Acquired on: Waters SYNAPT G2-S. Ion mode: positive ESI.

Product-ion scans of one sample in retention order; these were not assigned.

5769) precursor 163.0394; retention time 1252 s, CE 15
-----
[163.041:10000]
[67.053:4846]
[84.963:4536]
[135.044:4124]
[96.082:3401]
[133.032:3325]
[77.041:2268]
[147.069:2062]
[161.061:2062]
[108.931:1649]
-----

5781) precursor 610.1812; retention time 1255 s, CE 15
-----
[266.998:10000]
[355.067:4963]
[281.052:4856]
[392.284:4622]
[221.081:4167]
[356.071:3306]
[400.989:3132]
[326.966:2659]
[386.954:2461]
[221.088:2418]
-----

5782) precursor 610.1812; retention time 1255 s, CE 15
-----
[355.070:10000]
[221.087:4272]
[266.999:4009]
[281.055:3813]
[356.070:3291]
[147.066:2981]
[326.968:2122]
[400.988:2096]
[282.054:1996]
[355.060:1785]
-----

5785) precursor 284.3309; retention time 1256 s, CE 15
-----
[284.331:10000]
[240.229:513]
[82.867:347]
[129.067:323]
[203.081:316]
[107.086:237]
[268.082:221]
[127.167:205]
[134.061:205]
[180.080:205]
-----

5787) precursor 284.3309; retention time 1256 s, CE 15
-----
[284.332:10000]
[241.239:341]
[229.238:326]
[145.100:319]
[95.091:259]
[80.049:252]
[259.038:178]
[241.234:158]
[135.119:156]
[158.929:154]
-----

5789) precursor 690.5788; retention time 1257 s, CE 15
-----
[205.124:10000]
[673.552:9180]
[191.106:7798]
[199.109:6846]
[560.786:5654]
[153.091:5537]
[654.815:4583]
[158.075:4404]
[683.412:4346]
[203.105:4285]
-----

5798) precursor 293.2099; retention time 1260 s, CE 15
-----
[293.210:10000]
[61.923:1294]
[142.975:1146]
[253.835:1035]
[165.131:1017]
[273.105:999]
[204.229:943]
[70.890:869]
[255.797:869]
[226.898:795]
-----

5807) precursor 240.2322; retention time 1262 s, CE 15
-----
[240.231:10000]
[166.084:5659]
[212.064:5386]
[148.936:5264]
[69.070:4473]
[92.098:4473]
[92.038:4053]
[102.962:3684]
[227.197:2500]
[165.068:2106]
-----

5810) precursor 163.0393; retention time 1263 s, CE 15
-----
[58.066:10000]
[77.038:7407]
[92.902:7407]
[120.022:7036]
[101.008:6294]
[131.929:5928]
[105.033:5864]
[128.981:5557]
[135.045:5186]
-----

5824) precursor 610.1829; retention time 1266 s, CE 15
-----
[355.064:10000]
[266.996:8809]
[147.066:8008]
[356.076:7627]
[355.073:7012]
[326.967:7002]
[221.085:6333]
[281.053:6152]
[267.997:5210]
[401.989:4656]
-----

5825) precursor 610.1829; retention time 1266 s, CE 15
-----
[355.066:10000]
[267.001:5596]
[147.066:2715]
[266.993:2101]
[356.062:2056]
[221.087:2047]
[400.983:1879]
[268.003:1840]
[250.966:1748]
[222.082:1450]
-----

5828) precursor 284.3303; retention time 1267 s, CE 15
-----
[284.332:10000]
[147.050:696]
[98.986:414]
[102.909:414]
[180.086:405]
[184.890:361]
[201.091:317]
[226.184:308]
[105.035:291]
[270.126:273]
-----

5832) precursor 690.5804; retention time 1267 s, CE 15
-----
[205.122:10000]
[177.092:9346]
[191.105:9067]
[346.055:5781]
[177.087:4666]
[153.092:4663]
[520.139:4524]
[203.106:4431]
[588.906:4104]
[135.081:3965]
-----

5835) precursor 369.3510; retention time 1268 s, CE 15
-----
[268.261:10000]
[332.676:6074]
[147.117:4919]
[133.100:4265]
[161.128:4050]
[105.071:3987]
[93.072:3916]
[163.151:3364]
[117.071:3213]
[233.224:3013]
-----

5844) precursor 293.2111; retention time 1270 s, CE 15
-----
[293.207:10000]
[293.214:9819]
[87.014:5181]
[187.893:4607]
[107.087:3525]
[281.779:3381]
[59.930:3311]
[230.017:3022]
[265.023:2952]
[161.107:2734]
-----

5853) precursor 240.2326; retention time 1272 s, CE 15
-----
[147.114:10000]
[96.088:8857]
[84.045:8569]
[109.103:8545]
[133.100:6841]
[213.098:6572]
[207.855:6284]
[240.230:6284]
[118.067:6001]
[94.075:5430]
-----

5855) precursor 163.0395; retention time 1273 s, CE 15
-----
[135.045:10000]
[139.928:7529]
[149.141:6235]
[92.026:5527]
[76.023:4941]
[157.031:4236]
[155.159:3411]
[142.003:3176]
[132.003:3059]
[117.037:2705]
-----

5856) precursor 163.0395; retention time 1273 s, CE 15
-----
[130.954:10000]
[137.095:8667]
[134.032:6387]
[104.063:5923]
[135.047:4221]
[106.122:3999]
[55.944:3333]
[133.035:3279]
-----

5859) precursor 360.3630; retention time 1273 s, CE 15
-----
[360.368:10000]
[268.299:8633]
[91.055:5229]
[240.265:4316]
[166.841:4255]
[269.011:3162]
[269.304:2676]
[133.984:2554]
[261.222:1946]
[298.922:1702]
-----

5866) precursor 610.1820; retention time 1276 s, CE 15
-----
[355.068:10000]
[281.053:7583]
[221.084:5532]
[355.078:4895]
[267.003:4575]
[356.072:3259]
[488.596:3237]
[344.906:2915]
[147.069:2778]
[282.051:2698]
-----

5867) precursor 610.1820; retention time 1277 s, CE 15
-----
[355.070:10000]
[266.999:8052]
[281.046:7549]
[221.085:6362]
[356.070:5659]
[147.066:5312]
[281.053:4688]
[400.991:3904]
[400.979:3823]
[355.076:3394]
-----

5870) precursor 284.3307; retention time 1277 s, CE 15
-----
[284.331:10000]
[214.918:1210]
[244.139:1063]
[239.149:782]
[180.083:693]
[183.110:664]
[73.047:635]
[242.070:428]
[157.078:413]
[253.068:413]
-----

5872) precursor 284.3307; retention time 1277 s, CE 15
-----
[284.328:10000]
[86.997:721]
[162.009:555]
[178.916:414]
[109.078:402]
[180.081:402]
[253.062:402]
[201.090:331]
[156.090:305]
[123.094:260]
-----

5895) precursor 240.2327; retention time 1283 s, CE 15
-----
[240.232:10000]
[160.174:4761]
[85.026:4177]
[142.940:3999]
[147.026:3237]
[53.921:3142]
[232.268:3142]
[194.022:3047]
[232.021:2856]
[73.011:2571]
-----

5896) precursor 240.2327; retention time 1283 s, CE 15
-----
[240.232:10000]
[185.101:3435]
[143.092:2883]
[182.963:1902]
[224.036:1902]
[61.025:1691]
[194.095:1656]
[109.101:1472]
[85.101:1411]
[211.005:1288]
-----

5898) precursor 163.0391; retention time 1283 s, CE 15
-----
[120.080:10000]
[133.031:7256]
[102.049:6860]
[66.073:6274]
[154.079:5293]
[155.965:4885]
[56.082:4509]
[156.985:3921]
[69.889:3879]
[116.885:3325]
-----

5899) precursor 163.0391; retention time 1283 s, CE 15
-----
[163.039:10000]
[92.027:6777]
[119.084:6440]
[114.117:5591]
[77.041:3728]
[150.021:2712]
[130.086:2373]
-----

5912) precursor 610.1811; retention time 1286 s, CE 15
-----
[355.068:10000]
[266.998:5210]
[281.051:5200]
[221.082:3340]
[147.066:2996]
[268.996:2257]
[357.070:2257]
[197.120:2168]
[268.000:2034]
[356.078:1956]
-----

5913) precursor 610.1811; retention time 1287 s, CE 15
-----
[355.069:10000]
[266.999:8130]
[221.083:4048]
[281.050:3450]
[147.069:3040]
[281.056:2949]
[400.986:2627]
[358.068:1681]
[517.186:1428]
[131.086:1381]
-----

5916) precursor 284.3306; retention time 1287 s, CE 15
-----
[284.332:10000]
[119.088:464]
[244.004:391]
[199.929:363]
[98.985:334]
[240.225:300]
[169.102:254]
[74.060:233]
[227.829:218]
[177.127:200]
-----

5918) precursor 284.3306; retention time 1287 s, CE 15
-----
[284.331:10000]
[186.068:362]
[177.125:344]
[239.051:344]
[201.090:274]
[164.059:229]
[226.218:229]
[214.234:221]
[167.116:212]
[183.107:203]
-----

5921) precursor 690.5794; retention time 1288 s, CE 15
-----
[187.112:10000]
[177.090:6138]
[673.558:4924]
[151.077:4861]
[219.137:4592]
[561.497:3821]
[178.095:3433]
[135.081:3262]
[417.367:2961]
[203.107:2761]
-----

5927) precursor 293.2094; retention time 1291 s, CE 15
-----
[293.211:10000]
[280.723:4343]
[194.228:3115]
[121.064:2500]
[66.896:2131]
[144.103:2050]
[248.175:1763]
[232.088:1639]
[277.023:1639]
[59.898:1636]
-----

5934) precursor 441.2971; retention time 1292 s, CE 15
-----
[441.294:10000]
[163.147:5898]
[316.123:5669]
[201.784:5444]
[343.105:4763]
[140.922:4460]
[269.203:3933]
[364.165:3857]
[360.248:3555]
[389.050:3555]
-----

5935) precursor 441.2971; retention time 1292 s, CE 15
-----
[327.109:10000]
[441.297:7461]
[375.984:7397]
[106.068:5889]
[245.762:5889]
[211.103:5615]
[141.154:5205]
[326.964:4521]
[395.146:3699]
[170.808:3562]
-----

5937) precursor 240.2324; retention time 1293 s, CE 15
-----
[158.148:10000]
[158.162:9588]
[95.102:9177]
[142.909:8774]
[177.958:8774]
[192.985:8774]
[208.925:8568]
[131.119:8366]
[219.885:8366]
[174.918:7955]
-----

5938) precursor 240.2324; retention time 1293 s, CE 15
-----
[240.232:10000]
[123.116:4924]
[191.924:4456]
[211.059:4104]
[95.087:3870]
[62.029:3167]
[165.869:3049]
[80.053:2932]
[75.000:2581]
[176.077:2581]
-----

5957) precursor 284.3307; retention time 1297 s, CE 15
-----
[284.331:10000]
[184.073:522]
[106.065:441]
[170.923:431]
[244.055:351]
[172.862:341]
[199.111:341]
[278.093:331]
[191.110:321]
[239.039:321]
-----

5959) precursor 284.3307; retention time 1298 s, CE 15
-----
[284.331:10000]
[156.092:439]
[153.926:339]
[147.085:293]
[253.950:278]
[253.986:278]
[240.236:236]
[181.084:193]
[240.230:178]
[140.909:147]
-----

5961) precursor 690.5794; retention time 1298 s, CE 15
-----
[191.107:10000]
[177.095:6694]
[205.121:5845]
[345.982:5020]
[151.077:4854]
[185.095:4578]
[420.818:4524]
[219.138:4192]
[479.974:4192]
[532.392:4192]
-----

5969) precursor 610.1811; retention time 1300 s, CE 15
-----
[355.067:10000]
[267.000:8301]
[281.052:6440]
[221.088:5776]
[356.068:4602]
[147.067:4578]
[401.980:3315]
[149.043:2834]
[357.068:2832]
[400.985:2769]
-----

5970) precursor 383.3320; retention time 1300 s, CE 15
-----
[173.099:10000]
[91.058:9180]
[161.026:7869]
[264.163:7707]
[369.124:7707]
[280.224:7541]
[266.999:6559]
[217.201:6397]
[119.088:6230]
[99.007:6068]
-----

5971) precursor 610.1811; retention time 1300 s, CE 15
-----
[355.068:10000]
[267.000:5718]
[356.070:4197]
[281.052:3271]
[400.985:2534]
[221.086:2065]
[443.175:2000]
[482.914:1652]
[268.998:1609]
[222.081:1475]
-----

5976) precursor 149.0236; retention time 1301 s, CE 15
-----
[99.904:10000]
[140.003:5933]
[84.961:5425]
[118.021:4238]
[105.033:4209]
[127.952:3550]
[132.094:2712]
[135.008:2659]
-----

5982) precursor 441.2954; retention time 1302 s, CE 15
-----
[441.292:10000]
[381.160:3242]
[209.769:3127]
[127.954:2355]
[328.765:2355]
[381.053:2278]
[380.237:2201]
[241.231:2046]
[282.832:1699]
[419.783:1699]
-----

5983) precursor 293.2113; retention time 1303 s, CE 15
-----
[293.212:10000]
[160.044:2507]
[79.053:2122]
[265.019:1813]
[234.168:1659]
[216.114:1620]
[131.097:1505]
[121.068:1350]
[177.125:1312]
[105.069:1119]
-----

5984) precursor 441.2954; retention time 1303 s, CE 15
-----
[321.669:10000]
[441.294:6660]
[315.150:5000]
[318.215:4839]
[160.111:4517]
[409.834:4355]
[316.837:3708]
[160.900:3386]
[344.154:3064]
[403.693:2903]
-----

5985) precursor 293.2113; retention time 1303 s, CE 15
-----
[293.213:10000]
[265.776:2800]
[265.020:1792]
[77.039:1658]
[121.029:1658]
[279.843:1510]
[165.043:1216]
[180.920:1142]
[135.080:1068]
[61.929:921]
-----

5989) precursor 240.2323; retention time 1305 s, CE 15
-----
[185.130:10000]
[240.232:10000]
[155.084:9302]
[184.090:7207]
[119.090:6978]
[155.016:6045]
[95.087:5815]
[186.027:5581]
[124.940:5347]
[147.031:5347]
-----

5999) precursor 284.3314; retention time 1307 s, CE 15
-----
[284.329:10000]
[228.115:947]
[206.155:520]
[79.056:506]
[140.918:480]
[127.055:453]
[276.339:414]
[232.127:400]
[228.028:374]
[133.075:360]
-----

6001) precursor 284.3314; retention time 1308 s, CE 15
-----
[284.332:10000]
[229.257:582]
[147.117:347]
[271.100:325]
[226.217:313]
[184.084:302]
[242.068:291]
[180.080:280]
[231.923:280]
[254.099:269]
-----

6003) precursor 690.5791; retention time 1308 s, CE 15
-----
[151.075:10000]
[109.103:9287]
[417.782:9194]
[191.180:8838]
[591.043:8838]
[561.741:8037]
[135.080:7559]
[191.108:7554]
[121.099:7173]
[673.556:6938]
-----

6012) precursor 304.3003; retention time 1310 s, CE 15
-----
[304.303:10000]
[91.055:6636]
[212.236:4666]
[160.127:3008]
[160.113:2695]
[173.977:2385]
[275.125:1970]
[233.120:1866]
[242.239:1866]
[107.049:1659]
-----

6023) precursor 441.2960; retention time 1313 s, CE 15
-----
[441.300:10000]
[341.016:3921]
[395.469:2625]
[337.931:2469]
[314.005:2068]
[125.110:1790]
[431.399:1698]
[432.266:1666]
[353.308:1636]
[386.887:1420]
-----

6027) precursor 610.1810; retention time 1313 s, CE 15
-----
[355.069:10000]
[267.000:6758]
[400.986:5020]
[281.049:4473]
[283.263:4165]
[589.158:2427]
[311.295:2332]
[355.076:2324]
[401.987:2261]
[100.972:2236]
-----

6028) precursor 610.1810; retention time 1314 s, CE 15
-----
[267.000:10000]
[355.072:9863]
[281.052:7910]
[221.081:6572]
[221.088:6523]
[73.047:5889]
[147.069:5767]
[415.042:4207]
[357.068:3726]
[402.978:3083]
-----

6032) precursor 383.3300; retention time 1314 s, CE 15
-----
[383.328:10000]
[159.117:4016]
[232.763:4016]
[232.886:4016]
[366.102:3882]
[282.242:3540]
[339.908:3540]
[345.880:2996]
[367.337:2996]
[155.109:2988]
-----

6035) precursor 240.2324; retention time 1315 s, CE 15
-----
[240.232:10000]
[167.100:7012]
[66.891:6885]
[124.149:5864]
[69.981:5229]
[141.070:5229]
[187.054:5229]
[195.107:4973]
[118.036:4590]
[163.981:4451]
-----

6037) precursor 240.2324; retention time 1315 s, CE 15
-----
[98.092:10000]
[193.120:8667]
[152.063:5557]
[163.033:4658]
[71.085:4111]
[210.086:3777]
[126.073:3445]
[108.068:3333]
[181.071:3110]
[157.064:2556]
-----

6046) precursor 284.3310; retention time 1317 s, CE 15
-----
[284.330:10000]
[241.840:608]
[232.175:468]
[257.065:468]
[98.094:456]
[191.005:430]
[210.092:418]
[199.049:405]
[225.074:405]
[253.069:405]
-----

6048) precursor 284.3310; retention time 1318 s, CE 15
-----
[284.333:10000]
[82.074:541]
[180.081:421]
[184.088:370]
[98.988:360]
[227.049:331]
[171.103:320]
[79.054:279]
[268.306:270]
[144.082:240]
-----

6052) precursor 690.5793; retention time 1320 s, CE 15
-----
[177.091:10000]
[219.138:2954]
[151.074:2793]
[93.072:2739]
[191.107:2734]
[409.183:2666]
[189.092:2556]
[109.103:2275]
[248.245:2169]
[555.942:2134]
-----

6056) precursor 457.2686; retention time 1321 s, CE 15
-----
[212.238:10000]
[230.789:9360]
[420.703:7441]
[342.338:6001]
[343.957:5278]
[317.700:5039]
[375.440:4719]
[114.050:4241]
[408.190:3760]
[431.856:3760]
-----

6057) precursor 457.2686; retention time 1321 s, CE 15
-----
[390.834:10000]
[424.377:10000]
[444.138:9502]
[124.163:9248]
[291.296:9248]
[395.746:8999]
[295.079:8750]
[268.805:8252]
[212.233:7817]
[337.774:7002]
-----

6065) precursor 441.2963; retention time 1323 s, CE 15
-----
[441.300:10000]
[315.159:4028]
[314.278:2344]
[363.731:1801]
[358.154:1687]
[424.230:1544]
[99.009:1372]
[148.171:1344]
[275.293:1344]
[115.862:1287]
-----

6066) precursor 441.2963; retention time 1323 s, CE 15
-----
[441.294:10000]
[134.977:1320]
[232.154:1240]
[163.085:1215]
[364.690:1215]
[431.494:1063]
[267.978:1038]
[240.263:962]
[99.009:958]
[376.948:937]
-----

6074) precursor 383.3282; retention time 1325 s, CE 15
-----
[281.231:10000]
[141.001:8789]
[212.232:8486]
[273.212:7881]
[284.138:7729]
[175.952:7422]
[346.398:7271]
[332.849:7119]
[125.153:6968]
[201.164:6060]
-----

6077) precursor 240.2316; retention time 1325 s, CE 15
-----
[240.233:10000]
[156.013:8467]
[108.998:8022]
[74.024:6934]
[232.090:5703]
[168.930:4587]
[204.875:4189]
[219.756:4189]
[168.923:4111]
[167.041:3745]
-----

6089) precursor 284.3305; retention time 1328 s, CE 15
-----
[284.331:10000]
[269.120:474]
[105.070:361]
[220.081:361]
[268.297:313]
[226.096:289]
[159.117:257]
[224.059:257]
[207.005:225]
[195.076:209]
-----

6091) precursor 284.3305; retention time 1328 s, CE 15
-----
[284.331:10000]
[241.072:519]
[151.096:493]
[229.119:443]
[238.120:443]
[86.992:417]
[195.013:417]
[175.016:405]
[219.123:392]
[173.078:304]
-----

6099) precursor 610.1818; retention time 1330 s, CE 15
-----
[355.068:10000]
[267.000:9941]
[281.050:7437]
[221.085:4951]
[400.984:3870]
[356.067:2791]
[223.078:2568]
[73.046:2437]
[267.997:2124]
[283.053:1581]
-----

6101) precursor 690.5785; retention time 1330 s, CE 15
-----
[674.557:10000]
[261.223:8887]
[453.329:8237]
[191.112:7944]
[219.138:7446]
[287.162:7358]
[135.081:6538]
[177.092:5938]
[178.161:5850]
[201.130:5674]
-----

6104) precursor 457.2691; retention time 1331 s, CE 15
-----
[366.404:10000]
[366.413:7148]
[212.239:6729]
[256.052:6270]
[309.711:6084]
[450.459:5439]
[274.333:5254]
[186.890:4795]
[367.416:4795]
[287.305:4609]
-----

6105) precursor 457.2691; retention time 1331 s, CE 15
-----
[367.420:10000]
[366.409:5649]
[444.238:5649]
[91.055:5464]
[266.133:5371]
[366.262:4907]
[368.365:4353]
[320.003:4260]
[395.790:4167]
[399.227:4075]
-----

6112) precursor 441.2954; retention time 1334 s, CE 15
-----
[441.297:10000]
[99.008:1166]
[340.314:1146]
[154.050:889]
[141.114:712]
[185.959:692]
[300.193:652]
[341.051:553]
[315.158:533]
[306.122:514]
-----

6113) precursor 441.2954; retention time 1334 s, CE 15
-----
[441.301:10000]
[441.291:6538]
[345.219:1015]
[321.098:776]
[316.158:697]
[403.484:697]
[113.026:617]
[324.982:617]
[190.121:577]
[423.328:577]
-----

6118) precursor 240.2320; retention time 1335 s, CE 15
-----
[226.083:10000]
[208.033:7759]
[171.837:7241]
[240.230:6724]
[199.151:6206]
[67.097:6035]
[233.133:5688]
[87.021:5347]
[52.897:5171]
[70.001:5171]
-----

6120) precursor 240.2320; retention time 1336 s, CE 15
-----
[240.231:10000]
[93.045:2537]
[181.082:1442]
[98.097:1392]
[158.841:1343]
[213.038:1343]
[151.090:1144]
[172.108:1144]
[135.093:895]
[193.017:895]
-----

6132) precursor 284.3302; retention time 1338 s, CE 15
-----
[284.329:10000]
[98.984:868]
[228.167:512]
[110.105:468]
[184.138:278]
[197.133:260]
[247.083:226]
[209.016:217]
[123.082:208]
[270.050:200]
-----

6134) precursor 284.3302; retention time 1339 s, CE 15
-----
[284.330:10000]
[268.708:552]
[228.054:384]
[195.095:318]
[268.303:309]
[115.967:281]
[216.148:281]
[242.283:262]
[193.018:234]
[201.075:225]
-----

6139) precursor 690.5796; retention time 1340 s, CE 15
-----
[177.091:10000]
[191.109:6094]
[135.119:5283]
[414.305:4546]
[189.090:4053]
[177.975:3635]
[203.102:3635]
[153.092:3408]
[219.137:3135]
[151.075:3003]
-----

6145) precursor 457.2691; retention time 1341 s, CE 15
-----
[212.239:10000]
[381.276:9077]
[366.404:8955]
[112.966:8330]
[356.147:8330]
[367.414:7461]
[188.984:7212]
[366.818:7090]
[413.144:6841]
[438.254:6714]
-----

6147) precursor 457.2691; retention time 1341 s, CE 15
-----
[103.039:10000]
[212.236:8335]
[325.254:8149]
[379.353:7222]
[277.090:6665]
[81.070:6636]
[210.226:6479]
[268.300:6479]
[285.731:6479]
[150.094:6294]
-----

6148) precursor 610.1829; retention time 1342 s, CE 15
-----
[355.067:10000]
[221.084:7529]
[267.002:4333]
[281.047:3718]
[400.980:2959]
[267.999:2651]
[221.079:2209]
[356.070:2076]
[266.993:2046]
[610.184:1847]
-----

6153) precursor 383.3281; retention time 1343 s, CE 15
-----
[383.332:10000]
[79.974:2435]
[125.978:2018]
[86.948:1913]
[306.979:1670]
[173.934:1531]
[188.236:1531]
[106.005:1495]
[109.104:1461]
[177.165:1426]
-----

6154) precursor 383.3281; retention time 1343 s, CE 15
-----
[383.326:10000]
[336.116:1792]
[81.070:1710]
[107.086:1628]
[195.083:1548]
[215.023:1548]
[370.832:1384]
[90.120:1344]
[270.251:1344]
[368.021:1302]
-----

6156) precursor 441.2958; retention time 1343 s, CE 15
-----
[441.296:10000]
[367.444:1130]
[318.153:952]
[231.001:842]
[216.981:786]
[257.895:786]
[215.112:709]
[392.358:676]
[419.681:676]
[419.860:676]
-----

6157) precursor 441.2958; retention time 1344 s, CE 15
-----
[441.295:10000]
[239.147:579]
[394.839:579]
[395.767:543]
[167.073:508]
[134.977:472]
[378.692:425]
[207.029:354]
[370.200:354]
[264.267:331]
-----

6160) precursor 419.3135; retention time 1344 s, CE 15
-----
[149.023:10000]
[149.029:1565]
[334.368:1489]
[405.778:1390]
[358.197:1351]
[151.882:1156]
[78.110:1097]
[244.103:1038]
[247.169:999]
[336.037:999]
-----

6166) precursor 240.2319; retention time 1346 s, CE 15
-----
[122.146:10000]
[240.233:8379]
[202.916:6738]
[181.113:6089]
[84.970:5762]
[54.902:5654]
[140.895:5435]
[182.000:5107]
[118.067:4783]
[201.899:4775]
-----

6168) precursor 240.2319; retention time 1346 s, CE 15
-----
[109.104:10000]
[240.233:9209]
[211.060:6587]
[224.081:5854]
[65.011:5708]
[67.053:4756]
[186.128:3901]
[213.036:3901]
[105.073:3171]
[151.037:3049]
-----

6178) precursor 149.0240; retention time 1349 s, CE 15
-----
[135.105:10000]
[91.857:6670]
[106.920:6670]
-----

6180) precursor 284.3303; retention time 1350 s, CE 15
-----
[284.331:10000]
[240.229:620]
[92.029:520]
[240.236:395]
[253.070:305]
[179.031:292]
[224.029:279]
[117.072:266]
[225.077:203]
[96.930:190]
-----

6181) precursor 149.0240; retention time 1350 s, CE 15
-----
[77.039:10000]
[73.330:7334]
[94.075:5054]
-----

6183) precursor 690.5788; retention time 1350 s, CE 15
-----
[177.091:10000]
[153.092:7529]
[151.075:6924]
[161.097:4819]
[116.039:4775]
[151.079:4480]
[281.247:3787]
[191.107:3647]
[193.121:3572]
[673.547:3530]
-----

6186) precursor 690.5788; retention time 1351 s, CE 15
-----
[177.093:10000]
[153.092:9697]
[121.101:6846]
[205.122:5952]
[151.074:4446]
[453.337:4333]
[163.148:3857]
[191.106:3784]
[203.107:3601]
[189.091:3489]
-----

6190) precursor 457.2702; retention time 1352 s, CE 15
-----
[376.666:10000]
[203.835:7471]
[297.954:7031]
[366.412:7031]
[333.941:6704]
[359.344:6372]
[386.145:6265]
[210.116:6152]
[79.068:6045]
[170.825:6045]
-----

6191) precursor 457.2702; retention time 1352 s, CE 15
-----
[212.236:10000]
[193.030:8228]
[366.400:7974]
[151.086:7471]
[261.786:5825]
[184.028:5444]
[286.280:4937]
[398.116:4683]
[200.938:4304]
[445.833:4177]
-----

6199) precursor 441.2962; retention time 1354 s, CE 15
-----
[441.301:10000]
[441.290:3665]
[390.274:2537]
[247.050:2216]
[340.354:1865]
[119.074:1749]
[200.946:1720]
[333.688:1661]
[155.035:1632]
[129.989:1603]
-----

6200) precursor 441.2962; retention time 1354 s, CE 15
-----
[441.296:10000]
[316.162:1161]
[424.149:957]
[229.944:815]
[70.063:754]
[221.134:754]
[189.127:733]
[176.091:672]
[211.971:570]
[385.193:518]
-----
